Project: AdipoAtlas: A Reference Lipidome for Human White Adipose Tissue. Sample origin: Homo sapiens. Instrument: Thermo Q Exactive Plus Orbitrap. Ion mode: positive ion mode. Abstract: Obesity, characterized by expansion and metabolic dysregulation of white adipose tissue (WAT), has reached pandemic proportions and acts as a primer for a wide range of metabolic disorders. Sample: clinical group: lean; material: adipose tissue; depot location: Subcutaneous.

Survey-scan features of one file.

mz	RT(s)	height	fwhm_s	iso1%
420.319	731	6.0e5	11	-
339.334	732	1.3e6	4	-
214.084	732	9.8e5	7	-
529.229	732	6.4e5	6	-
338.351	732	4.6e6	5	-
338.322	732	9.8e5	13	-
682.802	732	7.2e5	6	-
141.000	733	3.3e6	6	-
376.297	733	2.6e6	19	-
419.315	733	2.0e6	50	-
384.403	734	8.5e5	15	-
268.263	734	6.1e5	9	-
338.319	734	9.2e5	6	-
254.248	734	6.3e5	10	-
355.368	735	2.4e6	10	23
114.092	735	1.5e6	36	-
338.546	735	1.1e6	11	30
447.383	735	7.5e5	8	37
135.117	735	6.7e5	6	-
240.232	735	5.3e5	7	-
149.132	735	5.1e5	7	-
552.483	735	5.0e5	6	-
654.120	735	5.0e5	3	-
339.340	736	5.3e6	5	-
339.356	736	1.5e6	4	-
337.511	736	1.3e6	11	-
338.137	736	1.1e6	10	25
339.172	736	1.1e6	11	-
422.294	736	8.5e5	11	31
226.216	736	7.1e5	8	-
463.378	736	7.0e5	4	-
557.392	736	6.3e5	10	-
111.081	736	5.1e5	7	-
490.281	736	5.0e5	12	-
128.107	736	4.9e5	5	-
391.284	736	4.9e5	18	-
697.657	736	4.9e5	7	-
118.065	737	2.5e6	11	-
341.351	737	2.1e6	11	-
303.304	737	1.0e6	8	23
480.404	737	5.0e5	8	-
212.201	738	5.0e5	11	-
656.509	738	8.8e5	9	-
318.228	738	7.8e5	11	26
109.102	738	5.5e5	12	-
667.793	738	5.5e5	12	135
338.355	739	4.0e6	8	-
338.360	739	1.4e6	5	-
433.331	739	5.5e5	27	39
338.371	739	5.4e5	10	-
121.101	739	5.4e5	10	-
383.399	739	3.3e6	14	-
551.424	739	7.5e5	11	-
377.301	739	6.9e5	17	-
159.011	740	1.4e6	23	-
214.084	740	1.2e6	3	-
653.786	740	4.9e5	6	-
653.117	742	6.8e5	9	115
118.065	743	2.2e6	35	-
103.956	743	1.4e6	10	-
214.084	743	9.5e5	9	-
149.023	743	1.9e6	36	-
228.069	743	5.0e5	331	-
638.777	744	8.9e5	11	59
125.986	745	1.2e6	38	-
470.420	745	6.9e5	9	-
492.402	746	7.7e5	9	32
226.951	747	2.3e6	11	-
103.956	747	1.4e6	12	-
566.407	747	1.1e6	20	23
141.000	748	4.0e6	9	-
214.095	748	1.0e6	37	11
216.923	748	8.4e5	31	-
565.404	749	2.8e6	20	-
583.408	749	1.1e6	10	40
638.442	749	8.1e5	13	-
214.084	749	1.1e6	9	-
283.206	750	8.6e5	20	-
624.436	751	5.4e5	10	-
595.429	752	6.4e5	9	74
442.425	753	9.5e5	9	31
464.407	753	8.0e5	10	38
424.334	753	5.1e5	11	-
623.767	753	9.0e5	15	91
226.951	754	2.7e6	15	-
220.934	755	1.1e6	21	-
594.416	756	6.7e5	17	-
609.091	756	9.2e5	14	86
103.956	757	1.4e6	16	-
141.000	757	3.5e6	6	-
488.395	759	6.7e5	10	34
214.084	760	1.1e6	17	-
146.980	760	5.0e6	64	-
573.416	760	6.9e5	9	73
976.650	761	1.7e6	8	67
587.386	761	1.2e6	11	51
981.606	761	9.7e5	8	59
997.580	761	8.5e5	8	62
125.986	762	1.0e6	21	-
226.951	763	2.6e6	4	-
463.378	763	9.2e5	12	-
594.751	763	7.1e5	17	-
102.092	763	3.2e6	38	-
568.428	763	5.2e5	7	51
223.096	765	8.7e5	16	-
141.000	765	4.0e6	7	-
214.095	765	9.4e5	10	-
149.023	766	1.6e6	6	-
214.085	766	1.1e6	7	-
579.741	766	5.9e5	15	83
551.403	766	8.7e5	8	24
226.951	767	2.2e6	7	-
214.084	767	1.3e6	17	-
159.030	767	7.4e5	21	-
860.594	767	6.4e5	15	86
141.000	768	3.5e6	4	-
159.011	768	1.3e6	19	-
214.095	769	1.1e6	20	-
551.905	769	5.1e5	9	-
114.092	770	1.2e6	8	-
184.073	771	8.6e5	5	-
100.076	771	5.5e6	4	-
149.023	771	1.6e6	11	-
114.092	772	1.2e6	3	-
669.494	774	5.2e6	11	38
184.073	774	1.2e6	5	-
737.481	774	1.0e6	13	41
838.581	774	7.2e5	17	99
806.562	775	4.9e6	10	49
685.468	775	5.2e5	11	-
844.518	776	6.0e5	9	51
817.069	776	9.2e5	15	18
529.390	777	6.2e5	8	-
160.023	777	6.1e5	28	-
816.568	778	9.3e5	15	48
366.373	778	7.0e5	11	-
419.352	779	1.6e6	10	28
114.092	779	1.2e6	8	-
141.000	780	4.2e6	9	-
149.023	780	1.6e6	9	-
214.085	780	1.2e6	7	-
102.092	783	3.6e6	15	-
226.951	783	2.2e6	11	-
114.092	784	1.2e6	6	-
794.554	784	7.9e5	17	89
226.951	786	2.4e6	3	-
141.000	786	3.8e6	3	-
118.065	787	2.1e6	11	-
177.055	787	1.6e6	54	-
214.084	787	1.1e6	14	-
159.030	787	8.5e5	25	-
105.954	787	6.6e5	62	-
102.092	788	3.2e6	6	-
125.986	788	1.0e6	10	-
772.541	788	7.8e5	16	-
405.303	788	6.6e5	10	-
473.360	788	6.3e5	16	-
159.011	789	1.4e6	27	-
226.952	790	2.5e6	7	-
214.095	790	1.1e6	13	-
118.065	790	2.1e6	13	-
220.935	792	1.0e6	5	5
773.043	792	7.5e5	16	-
214.084	792	1.2e6	8	-
114.092	792	1.1e6	3	-
352.357	792	1.1e6	10	-
125.986	793	1.0e6	3	-
141.000	794	3.9e6	10	-
149.023	794	1.6e6	5	-
102.092	795	3.3e6	4	-
114.092	795	1.1e6	3	-
751.030	795	7.1e5	17	18
164.013	796	9.7e5	100	-
750.528	797	7.6e5	17	39
682.465	798	1.9e6	11	43
383.331	798	5.7e5	15	36
159.011	798	1.3e6	4	-
626.499	799	1.8e6	9	39
729.017	799	5.2e5	15	25
646.516	801	8.3e5	9	-
165.091	801	7.7e5	12	-
728.515	801	7.7e5	13	37
103.956	801	1.5e6	29	-
159.030	801	8.3e5	25	-
214.095	802	9.4e5	17	-
492.441	802	8.2e5	10	32
114.092	803	1.3e6	46	-
463.378	803	8.1e5	12	-
103.956	803	1.3e6	2	-
485.339	803	1.3e6	15	-
214.084	805	1.2e6	8	-
160.023	805	6.2e5	14	-
431.352	807	5.6e5	11	36
706.502	807	4.9e5	12	80
146.980	809	4.7e6	14	-
149.023	809	1.8e6	21	-
159.011	809	1.3e6	5	-
105.954	809	7.3e5	92	-
103.956	810	1.4e6	9	-
214.084	810	1.1e6	13	-
121.966	810	7.9e5	150	-
223.096	811	8.7e5	45	-
158.964	811	7.6e5	108	-
214.095	812	1.1e6	18	-
362.926	813	5.2e5	97	-
220.934	813	1.1e6	30	-
125.986	813	1.1e6	36	-
216.923	813	8.4e5	10	-
447.383	814	2.1e6	21	29
670.467	814	7.3e5	9	46
141.000	815	3.7e6	7	-
489.441	815	1.4e6	10	30
214.084	815	1.3e6	17	-
511.423	815	6.3e5	10	-
159.011	817	1.3e6	6	-
696.483	818	5.0e5	9	43
223.096	818	8.4e5	6	-
141.000	819	3.7e6	6	-
102.092	819	3.2e6	22	-
164.921	820	8.6e5	87	-
419.319	820	1.6e6	9	26
441.301	820	6.5e5	9	21
223.096	821	8.5e5	4	-
214.085	823	1.1e6	8	-
158.154	823	6.8e5	10	-
216.923	824	8.7e5	10	-
424.897	825	5.6e5	129	-
149.023	827	1.6e6	5	-
220.934	827	1.1e6	12	-
288.922	828	1.8e6	216	-
149.023	829	1.7e6	6	-
141.000	829	3.9e6	11	-
103.956	829	1.3e6	8	-
214.084	829	1.2e6	6	-
160.023	830	5.8e5	31	-
356.909	830	6.5e5	118	8
445.367	830	5.9e5	25	-
428.410	830	5.3e5	9	29
146.980	831	4.9e6	23	-
433.365	831	9.2e5	10	-
411.383	831	7.5e5	9	-
479.371	831	5.2e5	12	35
216.923	831	8.9e5	7	-
159.011	832	1.4e6	5	-
103.956	832	1.3e6	2	-
214.095	832	1.1e6	15	-
214.084	833	1.0e6	13	-
425.339	833	5.1e5	11	34
149.023	834	1.6e6	3	-
159.011	835	1.3e6	4	-
214.095	835	1.1e6	8	-
102.092	839	3.8e6	22	-
223.096	839	8.9e5	12	-
159.011	840	1.2e6	3	-
158.154	840	7.4e5	26	-
159.011	842	1.4e6	3	-
214.084	842	1.1e6	5	-
146.980	842	4.6e6	16	-
141.000	843	4.1e6	7	-
177.055	843	1.8e6	43	-
214.084	844	1.2e6	15	-
214.095	844	9.8e5	9	-
236.071	844	7.0e5	56	-
505.386	845	7.6e5	14	-
395.331	846	9.4e5	11	40
388.355	848	2.0e6	10	25
103.956	848	1.5e6	39	-
226.951	848	3.0e6	66	-
404.329	848	6.6e5	10	26
114.092	849	1.3e6	13	-
149.023	850	1.7e6	9	-
102.092	850	3.0e6	9	-
487.376	850	2.7e6	10	28
419.352	850	1.1e6	9	33
223.096	850	9.1e5	13	-
503.350	850	6.4e5	10	36
401.341	850	5.3e5	9	39
643.454	850	4.8e5	15	-
141.000	851	4.0e6	7	-
159.011	853	1.4e6	10	-
125.986	853	9.9e5	26	-
149.023	854	1.7e6	7	-
516.426	854	8.9e5	9	-
521.381	854	6.1e5	8	-
565.418	855	4.9e5	10	72
199.189	856	1.7e6	955	-
216.923	856	8.7e5	50	-
114.092	857	1.2e6	4	-
214.085	857	1.1e6	13	-
141.000	859	4.1e6	3	-
125.986	859	9.7e5	17	-
159.030	859	8.7e5	13	-
214.095	859	9.9e5	16	-
447.383	860	1.4e6	11	-
223.096	860	9.0e5	5	-
141.000	861	4.1e6	8	-
159.011	861	1.4e6	6	-
114.092	862	1.5e6	5	-
164.013	862	1.0e6	72	-
159.011	864	1.5e6	7	-
215.089	864	1.4e6	315	-
158.154	864	7.7e5	46	-
985.888	865	4.3e6	7	66
102.092	865	4.1e6	16	-
520.413	865	3.8e6	13	32
572.426	865	5.6e5	9	42
166.011	865	5.1e5	255	-
146.980	867	4.5e6	48	-
214.095	869	1.1e6	6	11
214.095	870	1.1e6	15	11
141.000	871	4.0e6	7	-
159.030	871	8.9e5	3	-
462.361	871	8.1e5	9	30
226.951	873	2.5e6	33	-
450.347	874	5.5e5	10	-
177.055	874	1.9e6	42	-
149.023	874	1.8e6	30	-
428.365	874	1.2e6	20	-
103.956	875	1.5e6	5	-
159.030	875	8.5e5	17	7
165.091	875	5.9e5	11	13
125.986	875	9.5e5	14	7
223.096	875	9.3e5	13	-
184.073	876	7.3e5	4	9
100.076	877	5.8e6	5	-
214.085	877	9.9e5	8	-
383.331	878	1.3e6	13	34
765.512	878	1.0e6	11	44
184.073	878	9.8e5	9	-
697.525	879	3.5e6	12	40
159.011	883	1.5e6	4	-
159.011	885	1.4e6	4	-
214.084	885	1.2e6	11	-
214.095	886	9.4e5	9	-
678.506	887	9.2e5	16	42
105.954	889	5.4e5	11	-
723.541	890	4.4e6	9	43
791.528	890	1.2e6	8	38
184.073	890	1.1e6	8	-
159.030	890	8.1e5	2	8
677.511	890	5.4e5	8	-
410.313	891	1.0e6	10	15
223.096	892	8.9e5	8	-
409.310	894	3.4e6	11	-
103.956	894	1.1e6	2	-
214.084	895	1.3e6	16	-
141.000	895	4.1e6	8	-
184.073	896	7.4e5	11	-
149.023	898	1.7e6	4	-
530.442	898	8.1e5	10	35
159.011	899	1.6e6	13	-
103.956	899	1.2e6	5	-
214.095	899	1.2e6	20	-
105.954	900	6.4e5	16	-
522.428	900	3.5e6	13	36
704.522	900	2.4e6	19	-
989.919	901	4.8e6	8	67
705.525	903	9.9e5	18	-
754.538	903	9.9e5	14	-
146.980	903	3.9e6	3	-
125.986	903	1.0e6	20	-
223.096	903	9.7e5	10	-
214.084	904	9.5e5	6	-
214.085	905	1.1e6	5	-
141.000	905	3.9e6	11	-
159.030	905	8.8e5	8	7
109.065	906	6.0e5	12	-
755.541	906	5.6e5	13	-
387.353	907	3.1e6	11	10
469.365	909	4.3e6	10	31
830.569	909	7.6e5	14	-
177.055	910	2.1e6	5	-
214.095	910	1.1e6	5	-
407.328	910	1.0e6	7	-
159.011	911	1.5e6	7	-
214.095	911	1.4e6	22	-
698.498	912	5.7e5	10	45
146.980	912	4.3e6	10	-
416.365	912	3.7e6	10	30
164.013	912	1.0e6	85	-
103.956	913	1.3e6	11	-
214.084	914	1.2e6	13	-
415.357	914	8.2e5	11	-
223.096	914	9.8e5	5	-
158.964	915	6.0e5	32	-
677.559	915	5.6e5	13	-
730.537	915	4.7e6	25	-
102.092	915	3.1e6	15	-
438.347	915	3.1e6	12	29
226.951	915	2.6e6	44	-
114.092	915	1.4e6	33	-
454.320	915	9.0e5	12	30
732.544	915	6.1e5	23	19
103.956	916	1.2e6	7	-
149.023	917	1.9e6	12	-
731.541	918	2.0e6	25	-
141.000	918	4.4e6	2	-
159.011	918	1.6e6	5	-
158.964	918	6.0e5	46	-
105.954	919	6.0e5	10	-
